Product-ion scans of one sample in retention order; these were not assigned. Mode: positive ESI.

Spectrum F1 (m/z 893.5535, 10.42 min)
big peaks, above 50% of base peak	539.240
mid-size peaks, 15-50%	893.555; 540.244; 615.258
small peaks, below 15%	616.259; 541.252

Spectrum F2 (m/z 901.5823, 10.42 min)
big peaks, above 50% of base peak	591.260; 623.286
mid-size peaks, 15-50%	901.586; 592.265; 624.289; 622.271
small peaks, below 15%	563.268; 531.233; 559.242; 870.558; 869.546; 625.288; 564.269; 532.252; 593.259; 590.250; 560.229; 871.560

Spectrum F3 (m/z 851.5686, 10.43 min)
big peaks, above 50% of base peak	573.270; 541.245
mid-size peaks, 15-50%	404.197; 572.264; 405.199; 574.280; 542.246
small peaks, below 15%	390.173; 283.015; 543.247; 557.248; 406.198; 555.268; 571.237; 559.245; 847.649; 819.534; 556.242; 533.311; 488.421; 525.236; 254.137

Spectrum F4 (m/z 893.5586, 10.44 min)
big peaks, above 50% of base peak	539.242
mid-size peaks, 15-50%	893.558; 615.260; 540.247
small peaks, below 15%	616.265; 541.246; 583.233

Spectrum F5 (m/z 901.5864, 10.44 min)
big peaks, above 50% of base peak	591.261; 623.286; 901.582
mid-size peaks, 15-50%	592.266; 624.288; 563.263; 622.298; 869.546; 531.234; 564.263
small peaks, below 15%	593.274; 870.559; 559.233; 594.258; 503.248; 532.242; 625.265; 111.119; 359.047; 533.237; 594.216; 626.275

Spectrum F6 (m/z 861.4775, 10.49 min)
big peaks, above 50% of base peak	861.474
small peaks, below 15%	605.244; 161.132; 583.236; 246.155; 231.206; 606.237; 159.081; 187.147; 608.919; 325.071; 305.141; 145.105; 804.600; 254.195; 828.641; 829.530; 225.046; 105.073; 107.081; 805.645; 299.054

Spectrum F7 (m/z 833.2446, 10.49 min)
big peaks, above 50% of base peak	355.069; 299.063
mid-size peaks, 15-50%	359.026; 167.058; 356.070; 239.093; 281.053; 429.092; 225.046; 415.034; 503.107; 418.993
small peaks, below 15%	301.057; 241.090; 285.005; 221.086; 300.057; 335.256; 240.095; 357.058; 573.491; 373.074

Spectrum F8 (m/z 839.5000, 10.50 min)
big peaks, above 50% of base peak	613.481
mid-size peaks, 15-50%	614.485; 839.495; 836.646; 837.660; 835.655
small peaks, below 15%	375.247; 579.279; 313.271; 357.060; 835.707; 225.042; 267.080; 615.470; 356.085; 107.083; 601.257; 697.514; 836.573; 179.191; 407.369; 223.063

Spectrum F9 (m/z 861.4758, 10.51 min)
big peaks, above 50% of base peak	861.476
small peaks, below 15%	605.236; 583.249; 283.019; 270.982; 575.392; 273.248; 107.086; 135.050; 582.280; 147.119; 191.112; 133.099; 320.182; 203.051; 802.673; 163.145; 606.267; 805.600; 543.378; 161.129; 441.088

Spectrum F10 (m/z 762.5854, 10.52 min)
big peaks, above 50% of base peak	762.587
mid-size peaks, 15-50%	606.478; 650.460; 573.491; 436.220; 151.076; 448.352; 336.211; 455.203
small peaks, below 15%	607.475; 280.155; 259.250; 173.135; 651.465; 494.354; 120.962; 337.228; 111.045; 493.316; 605.468; 189.093; 457.234

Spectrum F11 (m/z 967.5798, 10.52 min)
big peaks, above 50% of base peak	967.579
mid-size peaks, 15-50%	688.267; 949.567; 950.573; 627.210; 659.232; 689.276; 671.268; 555.193; 627.250; 691.257
small peaks, below 15%	585.266; 672.265; 584.262; 645.212; 863.566; 661.230; 629.245; 951.571; 862.561; 630.260; 574.218

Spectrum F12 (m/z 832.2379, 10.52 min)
big peaks, above 50% of base peak	355.068; 356.071; 299.061
mid-size peaks, 15-50%	239.096; 429.094; 313.276; 415.037; 573.495; 357.070; 303.024; 574.484; 225.045; 285.014; 335.264; 431.096; 167.052; 221.086; 503.110; 416.030; 151.076
small peaks, below 15%	359.031; 300.061

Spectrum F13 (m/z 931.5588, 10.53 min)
big peaks, above 50% of base peak	620.227; 621.233; 899.532
mid-size peaks, 15-50%	900.536; 622.236
small peaks, below 15%	561.214; 901.538; 589.208; 931.562; 623.241; 653.263; 562.215; 588.200; 603.222

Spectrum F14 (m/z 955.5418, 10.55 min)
big peaks, above 50% of base peak	645.224; 677.245; 627.216
mid-size peaks, 15-50%	678.249; 646.229; 555.187; 628.211; 572.190; 955.541; 647.233; 573.191
small peaks, below 15%	643.209; 951.585; 953.549; 556.199; 679.242; 921.506; 629.196; 590.196; 676.240; 574.203; 659.235

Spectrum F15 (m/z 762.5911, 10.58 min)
big peaks, above 50% of base peak	762.585
mid-size peaks, 15-50%	650.466; 606.469; 651.455
small peaks, below 15%	494.349; 573.495; 498.370; 492.337; 167.068; 652.471; 234.149; 164.008; 311.201; 262.148; 280.155; 344.185; 260.124; 109.105; 380.203; 760.609; 604.460; 426.207

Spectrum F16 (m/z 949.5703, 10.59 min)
big peaks, above 50% of base peak	949.575; 653.259; 671.273
mid-size peaks, 15-50%	565.248; 672.281; 654.262; 490.197; 673.292; 611.247
small peaks, below 15%	566.256; 639.241; 638.235; 670.272; 655.253; 669.252; 585.275; 642.268; 563.247; 917.545; 637.226; 491.196; 639.285

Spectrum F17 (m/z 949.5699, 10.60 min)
big peaks, above 50% of base peak	949.572; 671.275; 653.267; 565.248
mid-size peaks, 15-50%	673.288; 672.283; 490.195
small peaks, below 15%	655.269; 654.260; 571.237; 567.240; 670.269; 674.272; 566.255; 552.234; 917.570; 585.272; 915.552; 612.258; 611.247; 625.271; 923.601

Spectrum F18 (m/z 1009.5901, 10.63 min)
big peaks, above 50% of base peak	977.563; 978.560
mid-size peaks, 15-50%	699.263; 979.563; 698.259; 700.266
small peaks, below 15%	980.603; 1009.590; 980.567; 731.293; 667.254; 580.228; 581.233; 730.280; 668.234; 936.542; 671.272; 117.096; 623.211; 732.296; 665.753; 565.218

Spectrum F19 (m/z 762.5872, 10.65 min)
big peaks, above 50% of base peak	762.588
mid-size peaks, 15-50%	650.457; 651.464
small peaks, below 15%	573.498; 759.599; 494.339; 538.331; 605.438; 175.149; 262.138; 334.141; 492.333; 474.319; 606.465; 457.219; 195.001; 159.118; 318.202; 335.214; 311.270; 559.379; 179.139

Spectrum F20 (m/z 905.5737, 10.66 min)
big peaks, above 50% of base peak	595.249; 627.275
mid-size peaks, 15-50%	623.250; 596.253; 624.279; 567.253; 563.230; 903.577; 564.233; 902.565; 625.263; 628.279; 577.234; 594.250
small peaks, below 15%	535.237; 492.254; 607.249; 901.547; 901.585; 565.257; 551.264; 582.246

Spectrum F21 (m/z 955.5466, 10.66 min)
big peaks, above 50% of base peak	645.217
mid-size peaks, 15-50%	677.247; 627.203; 646.218; 628.210; 572.190; 555.186; 573.193; 951.585; 678.245; 647.220; 556.197
small peaks, below 15%	574.185; 952.586; 955.553; 629.206; 597.232; 953.591; 554.017; 624.253; 679.243; 553.229

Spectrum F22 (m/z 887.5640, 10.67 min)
big peaks, above 50% of base peak	575.263; 887.566
mid-size peaks, 15-50%	576.269; 515.242; 609.268
small peaks, below 15%	869.548; 870.559; 549.249; 516.245; 608.261; 577.262; 474.237; 473.233; 610.268; 593.271; 459.213; 592.268; 547.276; 885.577

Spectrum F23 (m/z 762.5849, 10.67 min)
big peaks, above 50% of base peak	762.586
mid-size peaks, 15-50%	650.463
small peaks, below 15%	606.481; 651.460; 362.198; 380.198; 538.340; 607.461; 448.339; 494.342; 492.328; 151.073; 393.271; 493.314; 604.452; 308.149; 652.480; 240.158; 124.121; 262.145; 306.134; 183.114

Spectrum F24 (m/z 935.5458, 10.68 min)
big peaks, above 50% of base peak	629.222
mid-size peaks, 15-50%	556.192; 625.226; 597.233; 630.228; 557.196; 613.264
small peaks, below 15%	903.536; 657.255; 647.226; 596.220; 935.557; 612.257; 661.251; 574.207; 598.239; 537.212; 876.542; 626.230; 933.594; 813.531; 614.267

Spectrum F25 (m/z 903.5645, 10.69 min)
big peaks, above 50% of base peak	903.562; 606.281; 520.244
mid-size peaks, 15-50%	886.557; 885.549; 519.239; 607.289; 521.253; 460.220; 492.252
small peaks, below 15%	548.272; 593.268; 623.250; 505.225; 635.287; 887.562; 825.533; 563.237; 576.268; 575.270; 461.231; 493.250

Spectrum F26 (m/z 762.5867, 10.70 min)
big peaks, above 50% of base peak	762.587
mid-size peaks, 15-50%	650.457
small peaks, below 15%	651.460; 538.336; 418.255; 492.328; 288.123; 216.135; 494.347; 474.326; 606.466; 352.141; 107.087; 493.338; 263.141; 362.200; 184.072; 446.251; 262.144; 464.272; 760.593; 344.186

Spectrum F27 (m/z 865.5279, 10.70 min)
big peaks, above 50% of base peak	593.274; 865.529
mid-size peaks, 15-50%	533.258; 592.270; 594.280; 534.259
small peaks, below 15%	861.482; 862.471; 595.276; 863.492; 535.257; 605.237

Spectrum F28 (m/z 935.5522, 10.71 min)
big peaks, above 50% of base peak	629.223; 556.197
mid-size peaks, 15-50%	630.229; 605.238
small peaks, below 15%	625.228; 574.209; 657.251; 613.259; 661.251; 573.211; 647.245; 597.232; 623.254; 557.195; 606.233; 529.234; 598.235; 614.276; 624.264; 569.195; 904.529; 901.549

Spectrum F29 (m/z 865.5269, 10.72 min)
big peaks, above 50% of base peak	593.273; 865.526
mid-size peaks, 15-50%	533.254; 594.278; 592.271; 534.259; 862.481; 861.478
small peaks, below 15%	863.485; 587.230; 595.284; 605.234; 535.256

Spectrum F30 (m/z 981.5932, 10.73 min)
big peaks, above 50% of base peak	981.594
mid-size peaks, 15-50%	702.289; 963.584; 703.292; 964.585
small peaks, below 15%	611.247; 671.275; 949.574; 704.291; 639.247; 965.590; 599.274; 950.571; 685.290; 643.279; 583.253; 862.580; 567.258; 644.282; 672.281; 584.260; 705.319

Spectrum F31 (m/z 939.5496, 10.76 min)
big peaks, above 50% of base peak	629.226
mid-size peaks, 15-50%	630.228; 556.195; 631.228; 557.200
small peaks, below 15%	558.194; 661.250; 574.206; 939.560; 632.227

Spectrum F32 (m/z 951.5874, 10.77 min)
big peaks, above 50% of base peak	951.586; 641.261
mid-size peaks, 15-50%	597.233; 919.563; 673.288; 642.270; 598.236; 672.275; 645.215; 949.567
small peaks, below 15%	677.232; 674.293; 623.251; 581.233; 599.250; 920.566; 624.256; 380.170; 584.273; 948.577; 362.165; 595.244

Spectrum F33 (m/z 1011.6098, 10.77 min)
big peaks, above 50% of base peak	1011.611; 701.284; 979.585; 651.249
mid-size peaks, 15-50%	980.589; 929.546; 641.253; 683.289; 702.293; 637.233; 652.248; 947.534; 981.585; 684.284; 670.251
small peaks, below 15%	669.263; 961.567; 982.582; 642.263; 630.225; 930.542; 731.279

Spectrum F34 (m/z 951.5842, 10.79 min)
big peaks, above 50% of base peak	951.583; 641.263
mid-size peaks, 15-50%	597.240; 672.282; 642.265; 919.559; 673.290; 920.561
small peaks, below 15%	598.234; 613.271; 623.248; 599.241; 645.227; 643.270; 627.216; 921.566; 671.269; 362.158; 570.252; 581.246; 949.572; 674.288

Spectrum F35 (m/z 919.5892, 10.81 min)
big peaks, above 50% of base peak	917.574; 609.267; 919.587; 901.584; 623.285; 641.293; 640.285; 870.558; 902.586; 639.279
mid-size peaks, 15-50%	887.561; 608.262; 591.259; 607.252; 885.550; 624.278; 610.269; 869.564; 871.571; 638.278; 362.162; 592.272

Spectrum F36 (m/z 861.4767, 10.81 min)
big peaks, above 50% of base peak	861.478
small peaks, below 15%	605.234; 583.252; 283.016; 584.261; 606.228; 147.115; 859.649; 464.286; 199.147; 267.086; 221.159; 202.175; 245.236; 607.223; 270.982; 582.294; 241.119; 585.268; 245.132; 149.127; 587.224

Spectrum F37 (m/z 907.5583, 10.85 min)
big peaks, above 50% of base peak	585.268; 584.260
mid-size peaks, 15-50%	629.254; 628.255; 907.556; 586.274; 661.304; 525.249; 575.265; 630.264; 662.301; 863.570; 576.268
small peaks, below 15%	864.576; 904.565; 541.247; 553.241; 627.247; 903.555; 526.246; 524.241; 481.230

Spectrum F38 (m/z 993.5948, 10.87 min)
big peaks, above 50% of base peak	683.269; 684.275
mid-size peaks, 15-50%	961.562; 962.580; 596.261
small peaks, below 15%	685.279; 963.570; 874.568; 597.255; 875.572; 859.544; 607.258; 815.552; 598.277; 682.258; 623.253; 652.257; 653.275; 566.251; 961.637; 641.277; 565.241

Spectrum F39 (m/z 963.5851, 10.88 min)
big peaks, above 50% of base peak	621.235
mid-size peaks, 15-50%	622.237; 963.587; 653.261
small peaks, below 15%	654.261; 623.240; 899.529; 931.558; 593.243; 533.221; 932.561

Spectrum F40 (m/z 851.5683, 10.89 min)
big peaks, above 50% of base peak	848.658; 849.664
mid-size peaks, 15-50%	573.268; 346.193; 390.179; 807.588; 529.281
small peaks, below 15%	283.021; 555.263; 572.264; 528.270; 574.275; 851.576; 808.579; 573.486; 574.493; 539.224; 530.280; 391.181; 513.253; 624.492; 347.190

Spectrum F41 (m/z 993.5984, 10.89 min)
big peaks, above 50% of base peak	683.268; 684.272
mid-size peaks, 15-50%	961.572; 963.577; 596.255
small peaks, below 15%	597.268; 582.243; 685.320; 964.584; 624.243; 962.635; 629.214; 874.556; 543.215; 329.278; 579.265; 554.008; 590.244; 565.251; 925.549; 935.577; 714.292

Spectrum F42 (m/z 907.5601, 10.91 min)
big peaks, above 50% of base peak	585.272; 584.264
mid-size peaks, 15-50%	629.261; 907.565; 586.264; 628.247; 591.260; 592.261; 593.255; 863.569; 525.253; 587.255; 524.245
small peaks, below 15%	541.240; 553.242; 864.577; 905.581; 905.754; 630.270; 554.234; 498.250; 905.527

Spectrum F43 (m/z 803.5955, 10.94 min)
big peaks, above 50% of base peak	639.546; 803.594; 187.036
mid-size peaks, 15-50%	640.551
small peaks, below 15%	641.553; 205.046; 188.039

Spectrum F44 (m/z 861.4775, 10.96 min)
big peaks, above 50% of base peak	861.478
mid-size peaks, 15-50%	583.260
small peaks, below 15%	859.674; 593.268; 95.053; 592.260; 173.131; 594.273; 858.612; 678.636; 239.095; 584.291; 489.271; 335.130; 173.151; 218.195; 315.122; 245.047; 334.138; 336.157; 505.244; 847.596

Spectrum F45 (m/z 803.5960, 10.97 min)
big peaks, above 50% of base peak	639.547; 803.594; 187.037; 640.547
small peaks, below 15%	641.557; 205.046

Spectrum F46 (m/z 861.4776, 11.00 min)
big peaks, above 50% of base peak	861.481
small peaks, below 15%	605.231; 583.247; 336.149; 606.247; 244.140; 639.526; 334.128; 316.114; 584.245; 827.754; 175.148; 329.025; 845.641; 290.134; 480.372; 237.106; 859.627; 804.610; 121.101; 301.216; 187.144

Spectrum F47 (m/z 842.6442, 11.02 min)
big peaks, above 50% of base peak	842.647
small peaks, below 15%	281.100; 614.474; 840.621; 613.486; 336.147; 615.498; 730.515; 839.678; 263.088; 337.146; 244.132; 163.147; 333.206; 299.113; 247.149; 215.179; 249.000; 169.050; 168.103; 170.023; 231.149

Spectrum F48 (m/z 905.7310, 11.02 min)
big peaks, above 50% of base peak	905.730; 355.070
mid-size peaks, 15-50%	903.568; 885.551; 575.264; 299.062; 371.095; 430.092; 887.709; 440.156; 661.289; 553.217; 608.259; 627.275; 429.096; 629.231; 768.622; 624.281; 901.572
small peaks, below 15%	225.043; 281.050; 607.248

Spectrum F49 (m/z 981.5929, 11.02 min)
big peaks, above 50% of base peak	981.591
mid-size peaks, 15-50%	703.289; 979.565; 702.285
small peaks, below 15%	581.232; 669.245; 949.558; 947.556; 670.292; 611.250; 642.268; 950.421; 671.281; 670.261; 963.597; 643.279; 584.268; 965.572; 704.305; 612.265; 950.576; 672.294

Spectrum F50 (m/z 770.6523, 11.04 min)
big peaks, above 50% of base peak	241.071; 195.005
mid-size peaks, 15-50%	259.084
small peaks, below 15%	257.063; 242.070; 195.062; 223.060; 221.046; 169.044; 767.589; 181.130; 218.126; 483.345; 327.298; 98.072; 197.077; 770.650; 123.037; 147.117; 599.524; 127.084; 291.193

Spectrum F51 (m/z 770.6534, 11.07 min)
big peaks, above 50% of base peak	195.001
mid-size peaks, 15-50%	257.072; 241.070; 259.077; 179.035
small peaks, below 15%	768.486; 369.202; 221.047; 101.073; 328.229; 357.217; 153.062; 135.117; 397.381; 188.153; 225.158; 753.440; 577.514; 239.177; 578.519; 767.502; 176.992

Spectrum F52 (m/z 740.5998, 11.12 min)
big peaks, above 50% of base peak	241.070
mid-size peaks, 15-50%	197.082; 239.050
small peaks, below 15%	169.052; 223.060; 259.080; 195.062; 221.039; 151.078; 242.078; 169.085; 257.072; 333.210; 740.608; 371.204; 334.202; 167.067; 738.584; 362.190; 123.081

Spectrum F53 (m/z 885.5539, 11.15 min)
big peaks, above 50% of base peak	885.555
small peaks, below 15%	575.265; 825.533; 609.282; 515.239; 605.244; 826.526; 516.246; 869.552; 576.289; 827.541; 549.245; 606.240; 607.260; 826.579; 474.250; 473.246; 548.276; 539.245; 547.270; 576.256; 608.287

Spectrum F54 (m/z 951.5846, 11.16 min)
big peaks, above 50% of base peak	951.587; 671.269; 670.264; 672.276
mid-size peaks, 15-50%	673.280; 949.571; 598.241; 597.233; 613.262; 919.556; 641.260; 920.561
small peaks, below 15%	915.569; 917.567; 630.269; 599.240; 629.255; 642.265; 569.233; 553.247; 907.571; 707.293

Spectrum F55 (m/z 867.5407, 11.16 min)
big peaks, above 50% of base peak	867.538; 593.272
mid-size peaks, 15-50%	592.265; 594.282; 533.251
small peaks, below 15%	591.218; 534.258; 283.273; 206.168; 223.093; 863.505; 519.253; 531.802; 290.149; 511.229; 233.210; 865.615; 197.040; 848.768; 459.205; 543.477; 864.564

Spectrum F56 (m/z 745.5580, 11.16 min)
big peaks, above 50% of base peak	745.557
mid-size peaks, 15-50%	633.424
small peaks, below 15%	169.050; 521.296; 203.175; 635.460; 241.078; 634.436; 594.961; 423.301; 147.110; 743.587; 175.153; 173.134; 460.257; 339.306; 263.234; 742.483; 161.142; 239.054; 324.224; 741.600

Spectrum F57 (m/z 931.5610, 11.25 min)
big peaks, above 50% of base peak	565.246; 566.249; 653.263
mid-size peaks, 15-50%	654.265; 931.562; 567.255
small peaks, below 15%	593.234; 621.236; 845.558; 517.214; 631.228; 655.254; 900.582; 622.236; 568.256; 465.243; 652.242; 551.227; 533.219; 636.263; 653.176; 565.140

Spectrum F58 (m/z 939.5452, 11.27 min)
big peaks, above 50% of base peak	629.223; 630.225
mid-size peaks, 15-50%	556.193; 631.222; 557.195; 558.195; 574.199
small peaks, below 15%	661.249; 632.222; 939.553; 587.213; 559.198; 647.225; 575.214; 576.206; 662.257

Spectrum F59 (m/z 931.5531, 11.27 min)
big peaks, above 50% of base peak	653.263; 565.244
mid-size peaks, 15-50%	566.252; 654.268; 621.237; 567.247; 593.237
small peaks, below 15%	903.546; 899.529; 900.541; 623.266; 218.194; 215.174; 625.276; 655.267; 622.275; 595.266; 561.187; 844.554; 249.148; 406.256; 606.281

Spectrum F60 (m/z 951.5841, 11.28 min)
big peaks, above 50% of base peak	951.582
mid-size peaks, 15-50%	597.234; 673.277; 598.246; 672.268; 613.262; 919.539; 641.261
small peaks, below 15%	920.550; 921.559; 675.231; 599.251; 919.587; 612.260; 614.253; 643.288; 553.253; 587.230; 580.229; 615.253; 642.251; 571.265

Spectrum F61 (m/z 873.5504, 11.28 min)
big peaks, above 50% of base peak	595.255; 593.273; 873.557; 535.233; 871.565
mid-size peaks, 15-50%	596.258; 594.264; 533.254; 592.260; 536.235; 534.267
small peaks, below 15%	597.265; 557.429; 364.249; 132.102; 367.200; 595.333; 536.331; 595.405; 824.668; 386.189; 94.944

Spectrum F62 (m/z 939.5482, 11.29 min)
big peaks, above 50% of base peak	629.223; 630.226
mid-size peaks, 15-50%	556.196; 557.200; 631.221
small peaks, below 15%	558.197; 574.208; 661.256; 647.237; 632.231; 662.252; 939.538; 587.215

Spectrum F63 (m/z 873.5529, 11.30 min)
big peaks, above 50% of base peak	873.549; 593.273; 871.573; 595.249; 535.234
mid-size peaks, 15-50%	592.265; 594.252; 533.253; 596.259; 309.276; 534.248
small peaks, below 15%	592.224; 536.233; 119.089; 310.280; 197.131; 564.259; 406.398; 631.425; 324.302; 101.070; 535.305

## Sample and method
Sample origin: Acer (maple)
Acquired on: maXis
Sample: method: maXis Q-TOF, C18, positive ESI; material: maple leaves; extract: DCM:MeOH 2:1
Project: 3DAtta texana fungus garden
Accession: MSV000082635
